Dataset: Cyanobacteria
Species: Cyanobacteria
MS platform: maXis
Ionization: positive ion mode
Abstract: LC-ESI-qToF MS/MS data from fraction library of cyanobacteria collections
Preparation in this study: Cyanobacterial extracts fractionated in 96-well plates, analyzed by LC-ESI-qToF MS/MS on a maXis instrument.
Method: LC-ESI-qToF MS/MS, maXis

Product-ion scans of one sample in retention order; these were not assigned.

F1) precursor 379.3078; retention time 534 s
main peaks (>15%):
144.104, 151.100, 155.100, 158.963, 181.947, 183.103, 243.937, 286.777, 295.196, 299.270, 301.208, 309.109, 313.205, 316.308, 331.212, 360.084, 361.335, 363.323, 370.209, 377.100, 377.248, 377.293, 377.779

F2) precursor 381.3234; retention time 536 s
main peaks (>15%):
145.099, 166.165, 215.061, 250.092, 281.044, 292.235, 295.205, 308.116, 313.216, 316.308, 331.216, 340.181, 344.241, 346.201, 350.297, 366.303, 379.091, 379.184, 379.279

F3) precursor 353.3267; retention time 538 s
main peaks (>15%):
139.145, 187.060, 218.165, 224.104, 239.203, 245.148, 272.198, 283.169, 288.971, 293.174, 293.280, 303.265, 307.020, 313.159, 313.212, 313.349, 318.158, 319.163, 326.226, 331.299, 333.934, 335.401, 336.214, 350.974, 351.192, 351.283

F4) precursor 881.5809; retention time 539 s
main peaks (>15%):
200.949, 226.952, 301.004, 309.170, 341.228, 403.065, 411.191, 412.196, 430.915, 493.279, 509.224, 522.286, 522.590, 523.307, 530.877, 537.338, 553.250, 555.235, 555.276, 595.346, 599.354, 674.897, 779.440, 780.419, 792.272, 867.442, 877.581, 879.521

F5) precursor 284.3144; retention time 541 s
main peaks (>15%):
67.022, 102.089, 109.102, 111.113, 113.059, 114.090, 131.001, 172.167, 178.163, 191.173, 192.869, 205.197, 216.915, 238.152, 265.254, 266.256, 266.295

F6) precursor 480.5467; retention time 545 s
main peaks (>15%):
245.186, 257.134, 267.137, 309.234, 313.248, 338.273, 351.246, 370.291, 374.803, 378.261, 379.281, 395.717, 437.245, 439.126, 463.375
other peaks (<15%):
172.977, 198.114, 255.286, 257.268, 259.068, 285.209, 288.242, 340.259, 381.284, 390.316, 391.284, 408.316, 447.365

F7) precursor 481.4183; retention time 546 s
main peaks (>15%):
113.019, 140.065, 177.124, 197.109, 198.111, 211.129, 256.263, 256.292, 263.135, 295.220, 327.943, 337.267, 338.275, 360.943, 379.280, 380.292, 441.127, 463.370, 469.290, 479.335
other peaks (<15%):
267.190, 310.135, 339.293, 340.204, 351.299, 373.226, 446.318, 479.366

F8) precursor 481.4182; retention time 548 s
main peaks (>15%):
113.017, 224.143, 239.166, 240.168, 337.270, 338.272, 367.280, 377.382, 379.281, 381.290, 393.357, 424.796, 461.396, 463.379, 464.371, 464.526, 479.376
other peaks (<15%):
109.029, 156.173, 170.085, 183.098, 254.207, 256.258, 303.229, 331.181, 340.362, 340.677, 420.313

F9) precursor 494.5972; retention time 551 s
main peaks (>15%):
173.158, 187.045, 191.182, 199.820, 208.075, 220.936, 226.957, 270.337, 306.227, 310.837, 351.095, 395.147, 437.243, 442.317, 449.253, 455.126, 457.122, 457.256, 457.860, 465.857, 491.960, 492.300, 492.337, 492.536

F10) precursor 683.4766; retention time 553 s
main peaks (>15%):
353.303, 354.307
other peaks (<15%):
162.993, 184.887, 251.088, 343.231, 353.370, 355.182, 355.308, 362.946, 458.793, 476.891, 494.546, 502.347, 509.324, 551.084, 551.196, 555.207, 595.455, 614.339, 614.434, 616.404, 637.388, 662.805, 664.877, 679.414, 679.451, 680.483

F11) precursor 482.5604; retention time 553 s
main peaks (>15%):
136.086, 160.949, 181.055, 256.266, 274.109, 285.277, 323.216, 340.167, 407.215, 414.260, 421.235, 437.258, 438.246, 460.068, 462.346, 463.219, 480.514

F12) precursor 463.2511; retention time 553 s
main peaks (>15%):
135.006, 189.001, 199.087, 205.115, 215.091, 217.083, 233.155, 242.283, 270.314, 285.290, 298.123, 313.262, 381.145, 381.297, 384.946, 386.243, 393.202, 413.079, 418.862, 424.300, 441.313, 442.330, 446.362, 460.273, 461.218
